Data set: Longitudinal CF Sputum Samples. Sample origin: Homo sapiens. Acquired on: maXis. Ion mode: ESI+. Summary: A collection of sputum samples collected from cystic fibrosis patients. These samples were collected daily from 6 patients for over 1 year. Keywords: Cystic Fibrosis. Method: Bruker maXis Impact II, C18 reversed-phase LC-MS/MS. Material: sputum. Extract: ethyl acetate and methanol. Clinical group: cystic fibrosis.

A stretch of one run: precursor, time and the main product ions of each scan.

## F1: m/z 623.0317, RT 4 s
- intense: 316.9709, 540.0040, 558.0173, 623.0362

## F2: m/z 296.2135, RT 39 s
- intense: 84.0480, 84.0845, 98.0989, 116.0734, 116.1090, 120.0840, 136.0765, 156.1412, 158.1183, 166.0857, 225.1478, 238.1749, 296.2124
- moderate: 179.1437

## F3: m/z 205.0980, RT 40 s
- intense: 91.0575, 115.0565, 117.0606, 118.0675, 130.0681, 132.0840, 142.0664, 143.0747, 144.0805
- moderate: 116.0572, 119.0700, 131.0721, 146.0619, 170.0599

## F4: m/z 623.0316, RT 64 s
- intense: 292.9213, 415.9717, 475.9911, 477.9919, 540.0083, 623.0361
- moderate: 239.0987, 274.9274, 413.9809, 426.9499, 494.9407, 496.9917, 558.0059, 559.0148

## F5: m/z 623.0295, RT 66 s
- intense: 183.9594, 204.0902, 475.9993, 540.0002, 623.0308
- moderate: 208.9291, 333.0205, 339.1291, 413.9935, 416.9523, 417.1713, 456.0006, 546.7764, 558.0286

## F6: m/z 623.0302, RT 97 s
- intense: 393.9734, 413.9827, 475.9980, 477.9843, 540.0004, 558.0143, 623.0255
- moderate: 119.0106, 296.0311, 332.1418, 410.3792, 494.0424, 526.2099, 541.0023

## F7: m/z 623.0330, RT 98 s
- intense: 292.9207, 455.9811, 476.1545, 477.9856, 540.0089, 623.0406
- moderate: 157.0572, 167.9426, 208.9601, 309.9595, 413.9661, 413.9988, 478.1120, 559.0266

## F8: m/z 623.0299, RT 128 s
- intense: 196.0675, 302.8880, 311.9386, 350.9131, 351.9597, 392.7481, 395.9761, 396.9781, 427.1736, 477.9927, 540.0030, 610.3438, 623.0281
- moderate: 559.0195

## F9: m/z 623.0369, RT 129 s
- intense: 187.0181, 415.9826, 477.9883, 480.9434, 540.0023, 558.0231, 623.0281
- moderate: 135.0006, 185.0536, 204.9718, 332.0337, 351.9578, 393.9641, 413.9741

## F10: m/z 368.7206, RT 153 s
- intense: 129.1039, 130.0870, 226.1559
- moderate: 84.0836, 96.0502, 107.0993, 110.0789, 120.0825, 136.0791, 209.1257, 215.1346, 271.2124, 297.1723, 340.2416

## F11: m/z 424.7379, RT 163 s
- intense: 120.0836, 129.1086, 343.6907, 375.2043, 375.7126, 416.2259, 424.7427
- moderate: 166.0897, 201.1214, 228.1353, 239.1427, 376.7114, 400.1940, 417.2312

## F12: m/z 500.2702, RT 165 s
- intense: 129.1041, 189.1262, 203.1034, 230.1136, 240.1355, 243.1343, 351.1594, 369.1791, 500.2739
- moderate: 222.1192, 244.0927, 261.1425, 286.1378, 498.2632

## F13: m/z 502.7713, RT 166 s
- intense: 129.1041, 240.1365, 243.1320, 244.0932, 369.1747, 370.1805, 500.2701
- moderate: 159.0821, 185.0925, 189.1221, 214.1615, 341.1812, 351.1645, 408.7152

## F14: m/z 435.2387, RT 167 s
- intense: 203.1035, 231.0987, 325.1871, 396.2218
- moderate: 101.0751, 120.0836, 129.1051, 140.0720, 159.0759, 159.1147, 183.1524, 185.0910, 244.1649, 358.2041

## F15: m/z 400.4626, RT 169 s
- intense: 102.0624, 110.0768, 129.1041, 140.0726, 167.0832, 169.0975, 183.1502, 185.0932, 203.1023, 211.1470, 226.1562, 278.1481, 297.1909, 325.1853

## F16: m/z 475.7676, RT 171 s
- intense: 129.1035, 215.1394, 404.7282, 405.2315
- moderate: 169.0985, 217.0819, 229.1532, 244.0974, 298.1429, 329.1858, 356.1985, 356.6985, 405.7311, 428.2046

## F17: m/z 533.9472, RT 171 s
- intense: 129.1074, 159.0765, 203.1081, 231.0990, 302.1342, 325.1881, 433.2299
- moderate: 120.0895, 136.0736, 183.1490, 243.1333, 278.1547, 279.1473, 517.2245

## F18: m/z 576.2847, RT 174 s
- intense: 348.1638, 574.3145, 576.2872
- moderate: 110.0722, 129.1049, 187.1097, 209.1106, 214.1168, 215.1331, 234.1472, 242.1468, 263.1374, 375.1679, 573.3172

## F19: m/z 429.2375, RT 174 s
- intense: 120.0825, 129.1052, 169.0988, 187.1086, 215.1393, 216.1509, 229.1561
- moderate: 116.0725, 136.0806, 200.1026, 201.1221, 223.1360, 240.1373, 314.1758

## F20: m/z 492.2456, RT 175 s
- intense: 119.0828, 129.1035, 143.1212, 229.1223, 230.1128, 263.1402, 343.2005
- moderate: 86.1005, 145.0639, 184.0706, 187.1055, 197.1299, 254.1552, 390.2012

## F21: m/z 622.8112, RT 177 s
- intense: 203.1014, 229.1161, 435.1898, 619.3180, 620.3145, 621.2941, 622.8125
- moderate: 201.1225, 343.1718, 436.1941, 496.2351, 522.2734, 546.2526, 619.8090

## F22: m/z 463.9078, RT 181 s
- intense: 102.0571, 110.0741, 129.1039, 136.0798, 215.1373, 227.1066, 243.1320, 265.1525, 267.1131, 454.2448, 461.7546
- moderate: 203.0827, 228.1306, 231.1026

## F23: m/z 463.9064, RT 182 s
- intense: 110.0746, 120.0832, 129.1035, 215.1392, 267.1100, 354.1664, 356.1417, 454.2409
- moderate: 86.0986, 136.0768, 197.1343, 201.1234, 216.1003, 396.1495

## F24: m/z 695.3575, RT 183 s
- intense: 695.3581
- moderate: 215.1377, 481.2089, 482.2129, 515.2380, 588.2928, 692.3306
- faint: 110.0722, 204.0897, 244.0911, 384.1779, 504.2316, 537.5295, 545.2650

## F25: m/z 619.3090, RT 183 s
- intense: 86.1004, 110.0795, 129.1102, 159.0876, 169.0952, 202.1275, 217.1192, 226.1190, 229.1242, 240.1345, 262.1206, 286.1404, 371.2021, 540.0026

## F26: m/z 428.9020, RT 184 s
- intense: 110.0742, 120.0838, 129.1037, 136.0778, 183.1503, 201.1215, 229.1520, 292.1636, 338.1476, 399.2363
- moderate: 84.0850, 143.1230, 229.1212, 383.1921

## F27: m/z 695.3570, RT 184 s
- intense: 481.2104, 695.3600
- moderate: 185.1689, 215.1359, 430.2321, 469.1952, 482.2171, 573.8305, 574.3018, 588.2844, 588.7879, 678.2764, 692.3564, 693.3390

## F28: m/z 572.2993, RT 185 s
- intense: 129.1062, 203.1026, 229.1547, 231.0985, 244.1324, 313.1873, 416.1980, 416.7015, 442.2257, 456.2085, 464.7156, 465.2195, 507.2588, 543.2771

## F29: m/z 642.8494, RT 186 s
- intense: 129.1035, 203.1010, 479.2589, 640.3421, 642.8495
- moderate: 244.1390, 292.1675, 377.1761, 445.2222, 453.9262, 461.2117, 472.2167, 577.3329, 641.3282

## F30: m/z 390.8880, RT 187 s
- intense: 84.0845, 102.0576, 120.0707, 127.0878, 129.1034, 201.1241, 264.0972
- moderate: 124.0902, 128.0894, 132.1020, 136.0802, 203.0671, 245.0847, 274.1574

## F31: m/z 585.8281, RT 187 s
- intense: 129.1049, 420.2180, 461.7550, 585.8253
- moderate: 130.1062, 143.1223, 166.0873, 215.1383, 227.0986, 247.1434, 476.7580, 526.2993, 548.2750, 583.2585

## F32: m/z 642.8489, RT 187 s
- intense: 129.1046, 642.8513
- moderate: 84.0839, 227.1836, 241.0867, 256.1281, 362.1400, 413.1699, 414.2362, 415.2240, 564.3101, 578.7964, 639.8511, 641.2936

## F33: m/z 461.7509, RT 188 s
- intense: 102.0578, 110.0748, 129.1045, 136.0773, 165.0549, 182.0830, 201.1243, 215.1384, 299.7048, 314.6747, 357.2210, 454.2410, 459.3062, 461.7509

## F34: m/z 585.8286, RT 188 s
- intense: 129.1031, 130.1067, 229.1574, 292.1648, 420.2238, 440.2513, 476.7635, 526.3010, 585.8266
- moderate: 227.1038, 526.8040, 577.8185, 583.3451, 584.2712

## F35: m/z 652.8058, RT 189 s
- intense: 652.8025
- moderate: 129.1070, 201.1206, 215.1395, 226.1248, 244.1277, 258.1421, 430.1523, 544.2344, 588.2780, 610.5994, 649.3906, 650.3617, 651.2922

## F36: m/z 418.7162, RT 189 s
- intense: 187.1453
- moderate: 86.1007, 101.0737, 120.0833, 129.1044, 132.1048, 142.1245, 143.1197, 172.0726, 188.1486, 201.1264, 215.1389, 226.1213, 305.1589

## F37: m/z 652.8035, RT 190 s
- intense: 651.2787, 652.8069
- moderate: 129.1051, 231.0975, 373.1760, 386.2101, 418.7127, 471.9036, 504.1195, 523.7657, 604.7902, 649.0171, 649.3478, 650.3232

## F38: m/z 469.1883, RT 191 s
- intense: 104.0569, 120.0837, 129.1041, 130.0677, 130.0910, 136.0782, 159.0951, 169.0779, 199.0838, 225.0647, 229.1554, 258.1424, 273.1316, 389.7248

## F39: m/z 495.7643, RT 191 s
- intense: 110.0747, 129.1061, 136.0764, 169.1358, 215.1233, 229.1599, 241.0854, 249.1307, 268.1422, 331.1683, 399.2375, 410.7089, 438.7497, 493.1970

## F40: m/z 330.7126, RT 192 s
- intense: 129.1055, 136.0771, 285.2033
- moderate: 112.0878, 119.0526, 120.0818, 157.1109, 183.1127, 201.1241, 234.1735, 235.1311, 251.1511, 263.1371, 269.2157

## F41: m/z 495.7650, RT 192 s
- intense: 116.0735, 136.0775, 143.1182, 171.1124, 197.1289, 199.1072, 253.1214, 328.2195, 331.1708, 332.1879, 410.7112, 438.7512, 465.2021, 493.2073

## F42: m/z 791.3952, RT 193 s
- intense: 435.1914, 436.1894, 791.3890
- moderate: 169.0970, 173.0941, 229.1582, 256.1283, 286.1350, 286.1739, 357.2137, 399.1660, 452.1910, 506.2298, 642.3438

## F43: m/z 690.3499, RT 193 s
- intense: 185.0907, 185.1335, 215.1401, 251.1099, 268.1283, 304.1490, 435.1884, 436.1939, 506.2304, 571.2698, 688.3591
- moderate: 157.1354, 413.1676, 492.7791

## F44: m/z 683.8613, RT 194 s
- intense: 683.8651
- moderate: 243.1369, 247.1172, 369.1673, 459.2066, 471.2556, 483.2205, 674.3759, 675.3627, 680.8629, 681.3769
- faint: 126.0589, 197.1265, 567.8188

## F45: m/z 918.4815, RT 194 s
- intense: 215.1392, 413.1699, 431.1757, 670.3081, 694.3843, 694.8866, 695.3822, 695.8839, 741.4014, 909.4608, 909.5030, 909.9719, 910.4645, 915.4332

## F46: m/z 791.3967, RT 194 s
- intense: 251.1056, 286.1751, 435.1906, 791.3970
- moderate: 185.0916, 229.1579, 268.1342, 286.1359, 370.1703, 389.1902, 436.1954, 454.2560, 472.2641, 506.2228

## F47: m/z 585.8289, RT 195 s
- intense: 129.1050, 292.1633, 462.7668, 526.2977, 585.8286
- moderate: 130.1050, 136.0759, 247.1389, 331.1826, 420.2189, 440.7478, 463.2654, 526.7962, 527.2929

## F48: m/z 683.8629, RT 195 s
- intense: 683.8648
- moderate: 244.1277, 466.2091, 471.2540, 674.3737, 675.3699, 680.3594, 680.8619, 681.8564, 682.3459
- faint: 369.1717, 483.2249, 676.3350, 681.1226

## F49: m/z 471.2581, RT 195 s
- intense: 129.1066, 132.0847, 136.0764, 137.0792, 215.1412, 229.1560, 235.1229
- moderate: 86.0994, 120.0844, 239.1480, 240.1342, 317.1890, 386.2341, 389.7329

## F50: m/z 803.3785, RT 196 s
- intense: 185.0924, 311.1338, 415.2539, 424.2184, 472.2767, 555.2031, 559.3055, 573.2170, 650.2774, 668.2911, 669.2890, 686.2955, 687.2963, 803.3779

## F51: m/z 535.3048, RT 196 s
- intense: 129.1048, 247.1429, 292.1615, 535.3029
- moderate: 136.0794, 274.1535, 389.7223, 390.2247, 439.2719, 471.2571, 476.7644, 479.2266, 491.2599, 526.7866

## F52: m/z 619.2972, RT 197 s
- intense: 120.0915, 129.1043, 215.1431, 231.0976, 286.1396, 392.1817, 397.2049, 413.1680, 472.2377, 488.2285, 491.7514, 509.2758, 616.3524, 617.3416

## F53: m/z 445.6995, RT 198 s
- intense: 110.0752, 120.0838, 129.1034, 132.0819, 136.0782, 159.0930, 165.0559, 170.0621, 182.0823, 221.1288, 239.1133, 258.1011, 275.1259, 324.1446

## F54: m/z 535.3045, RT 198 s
- intense: 129.1044, 535.3036
- moderate: 124.0884, 136.0783, 247.1423, 275.1421, 292.1682, 389.7272, 420.2232, 439.2642, 476.7612, 491.2590, 526.7880, 533.3159

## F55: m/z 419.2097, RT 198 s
- intense: 120.0832, 129.1038, 136.0780, 143.1205, 166.0910, 171.1116, 187.1458, 199.1835, 201.1258, 215.1372, 284.1213, 305.1171, 307.6776, 397.2054

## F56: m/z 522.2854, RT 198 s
- intense: 120.0825, 129.1045, 136.0787, 143.1181, 157.1356, 182.0813, 185.1285, 203.1030, 229.1540, 239.1023, 243.1305, 338.1675, 398.7242, 522.2886

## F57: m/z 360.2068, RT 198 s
- intense: 84.0854, 120.0833, 124.0909, 129.1043, 156.1084, 201.1228, 202.1239, 213.1242, 217.1315
- moderate: 130.1119, 136.0772, 141.1311, 215.1384, 304.1807

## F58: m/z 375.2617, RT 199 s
- intense: 83.0536, 98.1015, 116.0745, 116.1102, 158.1185
- moderate: 86.1009, 120.0831, 129.1033, 132.1038, 136.0760, 186.1498, 197.1309, 215.1379, 235.1204

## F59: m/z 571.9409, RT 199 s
- intense: 229.1538, 230.1560, 508.2689
- moderate: 136.0742, 202.0836, 215.1408, 233.0990, 240.1344, 244.1299, 245.0741, 257.1224, 285.1241, 508.7771, 566.2807

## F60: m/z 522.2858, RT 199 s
- intense: 136.0787, 185.1279, 239.1021, 338.1718, 398.7200, 440.7514, 522.2841
- moderate: 120.0727, 157.1331, 159.0793, 182.0813, 203.1032, 317.1859, 331.1868

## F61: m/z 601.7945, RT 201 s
- intense: 203.1038, 229.1542, 284.1240, 599.3372
- moderate: 204.1079, 211.1461, 217.1259, 229.1224, 359.1208, 362.2040, 371.2066, 397.2118, 398.2094, 486.2490

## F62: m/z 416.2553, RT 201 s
- intense: 114.0587, 120.0832, 129.1054, 143.1195, 156.0763, 166.0893, 172.0738, 187.1077, 187.1447, 201.1216, 215.1407, 242.1963, 272.1653, 383.2752

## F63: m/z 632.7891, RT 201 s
- intense: 229.1565, 279.1342, 302.1171, 514.2879
- moderate: 215.1389, 244.1309, 258.1053, 354.1881, 394.1635, 401.2034, 471.2127, 521.2441, 542.2750, 616.2480

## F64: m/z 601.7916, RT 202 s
- intense: 129.1064, 201.1188, 203.1040, 204.1002, 229.1543, 350.1724, 599.3348
- moderate: 230.0724, 329.1653, 372.2281, 413.2148, 485.3034, 599.8353, 601.7943

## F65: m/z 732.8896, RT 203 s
- intense: 159.0917, 294.1818, 360.1214, 399.2245, 573.0436, 588.3207, 666.0850, 696.3481, 702.4047, 719.3943, 724.4374, 730.3504, 730.4237, 731.3578

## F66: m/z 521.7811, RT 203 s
- intense: 120.0683, 136.0779, 201.1253, 219.1334, 317.1877, 331.1839, 356.1748, 398.7198, 399.2198, 412.7180, 440.2451, 440.7502, 462.2502, 521.7784

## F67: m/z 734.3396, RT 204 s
- intense: 734.3353
- moderate: 240.1396, 243.1325, 258.1160, 415.2532, 555.2962, 573.2989, 613.2839, 716.3716, 731.3619, 731.3929, 731.8676, 732.3871, 732.4212

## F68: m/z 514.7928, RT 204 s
- intense: 514.7966
- moderate: 86.1007, 129.1059, 136.0747, 197.1301, 201.1238, 215.1389, 229.1168, 385.2180, 449.7465, 458.2555, 458.7536
- faint: 155.0841, 512.3210

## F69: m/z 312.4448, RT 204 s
- intense: 84.0831, 86.0996, 110.0741, 120.0828, 129.1057, 155.0833, 156.0779, 157.1115, 183.1491, 187.0700, 200.1378, 225.1703, 242.1972, 270.1918

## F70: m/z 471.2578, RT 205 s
- intense: 129.1050, 136.0767, 201.1256, 215.1398, 229.1561, 389.7231, 451.2318
- moderate: 86.1000, 183.1484, 229.1155, 230.0765, 246.1387, 281.1245, 439.2670

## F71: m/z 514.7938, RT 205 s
- intense: 215.1415, 458.2484, 514.7945
- moderate: 84.0860, 110.0739, 129.1034, 159.0827, 201.1234, 286.1864, 369.1798, 385.2072, 400.7373, 449.7459, 458.7546

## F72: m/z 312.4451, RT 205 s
- intense: 86.0996, 110.0737, 112.0908, 120.0837, 129.1050, 156.0788, 157.1112, 183.1528, 187.0714, 225.1716, 242.1986, 270.1936, 284.1205
- moderate: 155.0811

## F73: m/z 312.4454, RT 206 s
- intense: 110.0739, 112.0892, 129.1048, 155.0823, 156.0786, 157.1100, 159.0784, 183.1490, 187.0723, 225.1713, 242.1973, 269.2071, 270.1915, 284.1209

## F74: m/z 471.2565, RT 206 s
- intense: 136.0773, 200.1393, 201.1217, 229.1539, 281.1248, 389.7259, 390.2256, 439.2644, 471.2537
- moderate: 159.0957, 183.1512, 243.1330, 261.1196, 451.2224

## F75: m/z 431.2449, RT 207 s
- intense: 84.0831, 120.0837, 129.1047, 130.1084, 141.0681, 159.0783, 159.0932, 185.0594, 187.0703, 187.1076, 188.0778, 197.1316, 201.1223, 215.1388

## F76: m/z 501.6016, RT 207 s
- intense: 110.0742, 136.0755, 169.1355, 197.1275, 201.1218, 216.0962, 328.2228, 331.1676, 396.1506, 410.7151, 454.2418, 465.2081, 479.2221, 493.2000

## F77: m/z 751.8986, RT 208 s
- intense: 591.4145, 749.5111, 751.8985
- moderate: 592.4204, 686.3836, 748.3687, 749.3447
- faint: 158.1163, 328.2211, 474.2415, 542.2935, 630.3621, 749.3830, 750.3835

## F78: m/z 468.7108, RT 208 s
- intense: 129.1048, 136.0783, 159.0914, 170.0611, 240.1338, 317.1871, 389.7267, 390.2310, 439.2631
- moderate: 124.0910, 281.1249, 394.2034, 451.2311, 460.1933

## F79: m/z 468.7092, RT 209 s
- intense: 136.0778, 159.0943, 183.1491, 246.1338, 317.1896, 389.7233
- moderate: 129.1053, 170.0628, 260.1987, 331.1909, 390.2241, 394.2060, 439.2679, 451.2257

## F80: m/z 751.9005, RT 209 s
- intense: 749.5146, 751.8997
- moderate: 158.1195, 591.4227, 592.4240, 749.6199
- faint: 328.2155, 542.2866, 573.4105, 637.3259, 733.3439, 749.3450, 749.3951, 749.4371

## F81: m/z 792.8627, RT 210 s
- intense: 698.2768, 792.8580
- moderate: 278.1111, 404.1754, 471.2558, 518.2135, 535.2221, 536.2201, 580.2815, 680.2690, 699.2795, 783.8486, 790.3323, 790.3778

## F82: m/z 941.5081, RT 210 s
- intense: 941.5052
- moderate: 314.1701, 354.1708, 825.4427
- faint: 245.0656, 302.1330, 470.3026, 471.2908, 548.2914, 617.2749, 700.7133, 726.4819, 822.0280, 939.4999

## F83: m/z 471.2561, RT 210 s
- intense: 129.1048, 136.0774, 159.0932, 317.1880, 389.7254, 439.2640
- moderate: 137.0820, 170.0615, 183.1492, 215.1377, 246.1350, 260.1967, 281.1260, 390.2248

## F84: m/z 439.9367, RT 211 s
- intense: 110.0733, 129.1049, 215.1388, 227.1133, 229.1581, 231.1261, 270.1897, 284.1262, 355.2779, 383.2761, 439.9312
- moderate: 155.0811, 197.1275, 426.2447

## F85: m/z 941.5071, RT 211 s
- intense: 941.5044
- moderate: 159.0995, 314.1773, 470.2889, 503.2520, 530.3029, 716.7043, 743.3567, 771.8453, 937.4174, 937.4776, 938.4025, 939.4360, 939.4960

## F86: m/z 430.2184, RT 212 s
- intense: 120.0844, 129.1035, 132.1019, 145.0623, 173.1295, 186.1291, 188.0709, 201.1248, 215.1405, 229.1569, 273.1571, 344.1946, 370.2065, 386.2403

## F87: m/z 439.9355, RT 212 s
- intense: 129.1048, 136.0769, 215.1389, 227.1169, 270.1958, 326.2038, 355.2854, 383.2734, 384.2704, 426.2509
- moderate: 155.0811, 187.1414, 199.1827, 201.1229

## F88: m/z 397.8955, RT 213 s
- intense: 86.1013, 110.0726, 120.0840, 143.1204, 155.0839, 169.1347, 186.0907, 199.1806, 212.1034, 227.1753, 229.1561, 231.1124, 312.6866, 362.2204

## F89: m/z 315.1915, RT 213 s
- intense: 120.0822, 188.0723, 237.1351, 254.1599, 259.1522
- moderate: 86.1012, 105.0394, 115.0877, 149.0621, 159.0918, 185.1100, 195.1164, 212.1478, 255.1622

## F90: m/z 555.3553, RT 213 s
- intense: 555.3552
- moderate: 129.1061, 136.0785, 147.1139, 201.1207, 218.1497, 229.1578, 277.1189, 284.1320, 325.1498, 331.2357, 496.3598, 553.3026, 553.7991

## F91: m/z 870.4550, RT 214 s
- intense: 398.1652, 628.3271, 629.3360, 640.3006, 739.3616, 870.4485
- moderate: 270.1086, 287.1294, 380.1553, 497.2296, 611.3121, 622.2758, 721.3547, 740.3649
